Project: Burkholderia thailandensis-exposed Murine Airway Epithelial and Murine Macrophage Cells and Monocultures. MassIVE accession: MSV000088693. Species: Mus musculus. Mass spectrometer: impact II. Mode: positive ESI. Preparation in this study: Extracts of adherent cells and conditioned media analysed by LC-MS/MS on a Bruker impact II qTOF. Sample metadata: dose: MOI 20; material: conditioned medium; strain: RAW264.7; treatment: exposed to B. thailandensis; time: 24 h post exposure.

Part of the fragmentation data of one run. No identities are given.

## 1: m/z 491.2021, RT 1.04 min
(97.0285,2%)
(114.0373,16%)
(116.0712,3%)
(144.0660,8%)
(160.0433,100%)
(162.0768,17%)
(176.0713,18%)
(187.1091,4%)
(217.0650,14%)
(220.0437,7%)
(241.1183,3%)
(271.1294,11%)
(289.1405,16%)
(307.1507,13%)
(325.1624,3%)
(335.1078,7%)
(411.6848,6%)
(482.1957,5%)
(491.2025,28%)

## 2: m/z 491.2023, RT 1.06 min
(91.0544,2%)
(114.0379,14%)
(144.0661,8%)
(160.0429,100%)
(162.0762,18%)
(176.0711,21%)
(187.1089,4%)
(217.0643,15%)
(220.0435,7%)
(271.1296,12%)
(289.1398,19%)
(307.1507,15%)
(325.1607,3%)
(335.1078,7%)
(349.1603,3%)
(411.6844,6%)
(473.1909,3%)
(482.1962,6%)
(491.2016,33%)

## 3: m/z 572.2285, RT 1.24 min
(114.0380,13%)
(144.0660,5%)
(160.0432,100%)
(162.0760,17%)
(176.0712,31%)
(217.0649,26%)
(288.1093,15%)
(306.1199,13%)
(492.7096,8%)
(563.2239,11%)
(572.2279,56%)

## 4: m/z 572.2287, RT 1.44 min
(114.0375,12%)
(144.0660,5%)
(160.0430,100%)
(162.0766,16%)
(176.0705,28%)
(217.0645,21%)
(270.0980,11%)
(288.1078,13%)
(306.1186,13%)
(335.1058,9%)
(492.7122,13%)
(563.2230,18%)
(572.2278,83%)

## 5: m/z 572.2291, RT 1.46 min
(114.0378,15%)
(144.0658,6%)
(160.0432,100%)
(162.0765,18%)
(176.0705,31%)
(217.0647,24%)
(270.0975,9%)
(288.1088,11%)
(306.1190,15%)
(492.7106,14%)
(563.2218,15%)
(572.2270,71%)

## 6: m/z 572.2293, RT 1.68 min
(114.0374,11%)
(144.0656,5%)
(160.0433,100%)
(162.0767,16%)
(176.0713,32%)
(217.0658,24%)
(270.0978,9%)
(288.1095,15%)
(306.1190,14%)
(335.1066,9%)
(563.2245,19%)
(572.2285,70%)

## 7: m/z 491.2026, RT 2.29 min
(91.0545,3%)
(97.0288,2%)
(114.0376,16%)
(144.0661,7%)
(160.0430,100%)
(162.0766,17%)
(176.0705,19%)
(187.1081,3%)
(203.0827,2%)
(217.0646,14%)
(220.0435,7%)
(241.1185,3%)
(271.1292,11%)
(289.1406,16%)
(307.1507,14%)
(325.1593,4%)
(335.1062,6%)
(411.6857,6%)
(482.1978,5%)
(491.2023,29%)

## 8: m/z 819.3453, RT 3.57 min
(115.0386,3%)
(145.0504,7%)
(160.0433,49%)
(163.1081,76%)
(176.0713,45%)
(193.0974,17%)
(217.0652,10%)
(289.1399,22%)
(335.1068,19%)
(337.1394,8%)
(819.3424,100%)

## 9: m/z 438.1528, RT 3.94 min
(106.9988,21%)
(159.0919,100%)
(213.1390,5%)
(438.1505,19%)

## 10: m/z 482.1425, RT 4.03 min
(106.9984,54%)
(115.0404,6%)
(144.0660,8%)
(162.0769,18%)
(203.0819,100%)
(482.1421,17%)

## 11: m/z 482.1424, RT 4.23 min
(73.0109,6%)
(106.9989,61%)
(108.9952,3%)
(130.0866,3%)
(141.1032,2%)
(147.1144,3%)
(160.0432,5%)
(185.0713,28%)
(203.0822,100%)
(301.1189,3%)
(482.1410,17%)

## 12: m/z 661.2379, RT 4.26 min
(128.0528,8%)
(160.0427,10%)
(174.0586,40%)
(177.1024,8%)
(217.0652,3%)
(309.1269,100%)
(335.1057,6%)
(353.1161,15%)

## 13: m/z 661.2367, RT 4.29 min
(128.0531,11%)
(174.0587,43%)
(177.1027,8%)
(217.0649,3%)
(263.1216,9%)
(309.1269,100%)
(335.1063,5%)
(353.1164,17%)

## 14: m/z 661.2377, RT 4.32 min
(128.0535,9%)
(160.0433,12%)
(174.0591,42%)
(177.1029,7%)
(217.0655,2%)
(263.1212,8%)
(309.1274,100%)
(353.1171,18%)

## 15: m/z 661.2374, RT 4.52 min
(128.0534,11%)
(160.0434,9%)
(174.0588,40%)
(177.1029,7%)
(263.1215,7%)
(309.1270,100%)
(353.1173,16%)

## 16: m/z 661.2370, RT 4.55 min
(100.0398,3%)
(128.0532,17%)
(136.0761,8%)
(146.0638,3%)
(160.0433,15%)
(174.0591,50%)
(175.0616,6%)
(177.1026,14%)
(217.0644,3%)
(263.1217,16%)
(309.1275,100%)
(310.1302,22%)
(353.1172,12%)

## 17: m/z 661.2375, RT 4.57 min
(128.0533,10%)
(136.0761,4%)
(160.0434,9%)
(174.0590,38%)
(177.1028,8%)
(263.1221,7%)
(309.1273,100%)
(353.1173,15%)

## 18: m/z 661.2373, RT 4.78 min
(128.0533,10%)
(136.0759,4%)
(160.0432,8%)
(174.0588,38%)
(177.1030,7%)
(263.1224,7%)
(309.1272,100%)
(353.1173,16%)

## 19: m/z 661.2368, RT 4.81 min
(128.0530,9%)
(136.0760,4%)
(160.0430,8%)
(174.0586,39%)
(177.1025,7%)
(263.1214,7%)
(309.1268,100%)
(353.1168,17%)

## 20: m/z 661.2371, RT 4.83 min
(128.0531,9%)
(136.0760,4%)
(160.0431,9%)
(174.0586,38%)
(177.1026,7%)
(263.1219,7%)
(309.1268,100%)
(353.1167,17%)

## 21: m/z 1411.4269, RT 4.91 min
(160.0430,5%)
(309.1270,8%)
(353.1167,100%)
(354.1198,20%)
(705.2250,18%)
(1057.3339,3%)

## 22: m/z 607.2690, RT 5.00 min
(89.0599,4%)
(128.0535,11%)
(136.0768,4%)
(174.0590,38%)
(177.1035,7%)
(309.1274,100%)
(591.3574,3%)

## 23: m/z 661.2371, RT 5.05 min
(100.0397,2%)
(128.0533,10%)
(136.0762,5%)
(160.0433,7%)
(174.0586,38%)
(177.1029,7%)
(263.1220,6%)
(309.1271,100%)
(353.1169,12%)

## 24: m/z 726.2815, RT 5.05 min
(70.0658,2%)
(116.0712,30%)
(128.0533,11%)
(160.0429,48%)
(174.0589,46%)
(177.1027,7%)
(217.0643,8%)
(253.1321,7%)
(309.1275,42%)
(353.1169,100%)
(355.0641,19%)
(374.1714,18%)

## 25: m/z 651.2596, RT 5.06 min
(89.0602,4%)
(100.0394,2%)
(114.0377,3%)
(128.0534,17%)
(136.0758,7%)
(160.0429,62%)
(174.0588,54%)
(177.1028,11%)
(217.0645,10%)
(263.1215,10%)
(309.1271,49%)
(353.1167,100%)
(355.1157,4%)

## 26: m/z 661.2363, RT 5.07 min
(128.0534,11%)
(160.0428,6%)
(174.0588,38%)
(177.1026,7%)
(309.1270,100%)
(353.1166,10%)

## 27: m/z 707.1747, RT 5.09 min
(100.0398,3%)
(114.0371,3%)
(128.0530,14%)
(136.0759,6%)
(160.0430,58%)
(174.0586,49%)
(177.1025,10%)
(217.0648,9%)
(263.1218,9%)
(309.1272,53%)
(335.1064,3%)
(353.1167,100%)
(354.1196,21%)
(355.1165,7%)

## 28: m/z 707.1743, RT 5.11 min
(100.0398,3%)
(114.0374,3%)
(128.0534,14%)
(136.0759,6%)
(160.0431,58%)
(174.0587,51%)
(177.1025,8%)
(217.0648,9%)
(220.0435,2%)
(263.1211,9%)
(309.1270,52%)
(335.1057,5%)
(353.1169,100%)
(354.1201,20%)

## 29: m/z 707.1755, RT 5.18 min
(100.0399,3%)
(128.0533,14%)
(160.0432,68%)
(174.0586,54%)
(177.1026,11%)
(191.0855,2%)
(217.0651,9%)
(263.1218,9%)
(309.1273,56%)
(335.1068,6%)
(353.1166,100%)

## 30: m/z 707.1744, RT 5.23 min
(100.0398,3%)
(128.0538,13%)
(160.0430,65%)
(174.0589,53%)
(177.1026,9%)
(217.0645,10%)
(263.1225,9%)
(309.1270,54%)
(335.1058,5%)
(353.1166,100%)
(355.0642,18%)

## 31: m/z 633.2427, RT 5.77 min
(83.0606,12%)
(106.9988,19%)
(148.0432,4%)
(160.0434,2%)
(180.0153,11%)
(201.1027,100%)
(297.0941,50%)
(307.1124,17%)
(319.1444,18%)
(333.1269,4%)
(456.1632,3%)
(615.2301,15%)
(625.7382,6%)
(633.2399,6%)

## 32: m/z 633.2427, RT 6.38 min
(83.0605,14%)
(91.0543,3%)
(106.9986,21%)
(136.0759,3%)
(148.0430,4%)
(180.0153,12%)
(189.0695,12%)
(201.1025,100%)
(231.1493,2%)
(297.0938,37%)
(307.1119,8%)
(319.1443,17%)
(456.1626,2%)
(615.2285,10%)
(633.2401,6%)

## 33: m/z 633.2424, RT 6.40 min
(83.0606,13%)
(91.0545,3%)
(106.9988,20%)
(136.0765,3%)
(148.0433,4%)
(180.0151,12%)
(189.0699,11%)
(201.1027,100%)
(297.0938,39%)
(307.1116,8%)
(309.1269,4%)
(319.1447,18%)
(456.1627,2%)
(615.2296,11%)
(633.2406,6%)

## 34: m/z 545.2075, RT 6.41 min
(114.0371,5%)
(128.0534,18%)
(136.0756,6%)
(160.0433,49%)
(174.0585,46%)
(177.1036,11%)
(217.0646,7%)
(309.1273,14%)
(353.1167,100%)

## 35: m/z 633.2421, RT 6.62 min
(83.0607,15%)
(91.0546,2%)
(106.9987,17%)
(148.0434,5%)
(180.0153,14%)
(189.0699,4%)
(201.1029,100%)
(202.1061,13%)
(297.0942,54%)
(298.0968,6%)
(307.1119,6%)
(319.1445,22%)
(615.2296,11%)

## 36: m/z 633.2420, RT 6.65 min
(83.0608,16%)
(91.0549,2%)
(106.9987,18%)
(148.0434,5%)
(180.0154,14%)
(189.0700,4%)
(201.1030,100%)
(202.1060,15%)
(297.0940,59%)
(298.0969,7%)
(307.1116,6%)
(319.1445,24%)
(615.2299,13%)

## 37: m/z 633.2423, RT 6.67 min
(83.0606,16%)
(91.0546,2%)
(106.9988,17%)
(148.0433,5%)
(180.0152,13%)
(189.0698,4%)
(201.1028,100%)
(202.1057,14%)
(297.0938,51%)
(298.0966,6%)
(307.1115,5%)
(319.1443,21%)
(615.2294,11%)

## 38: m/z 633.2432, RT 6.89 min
(83.0608,15%)
(106.9986,12%)
(180.0154,15%)
(201.1030,100%)
(297.0945,46%)
(307.1103,4%)
(319.1447,16%)

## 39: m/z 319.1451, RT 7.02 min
(83.0608,95%)
(91.0545,32%)
(112.0763,3%)
(201.1026,100%)
(319.1437,14%)

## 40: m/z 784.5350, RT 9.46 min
(109.1016,5%)
(158.0815,6%)
(199.1108,12%)
(217.1221,12%)
(235.1325,8%)
(299.2008,21%)
(317.2113,100%)
(335.2216,71%)
(339.2699,17%)
(414.2999,75%)
(432.3110,26%)
(450.3202,63%)
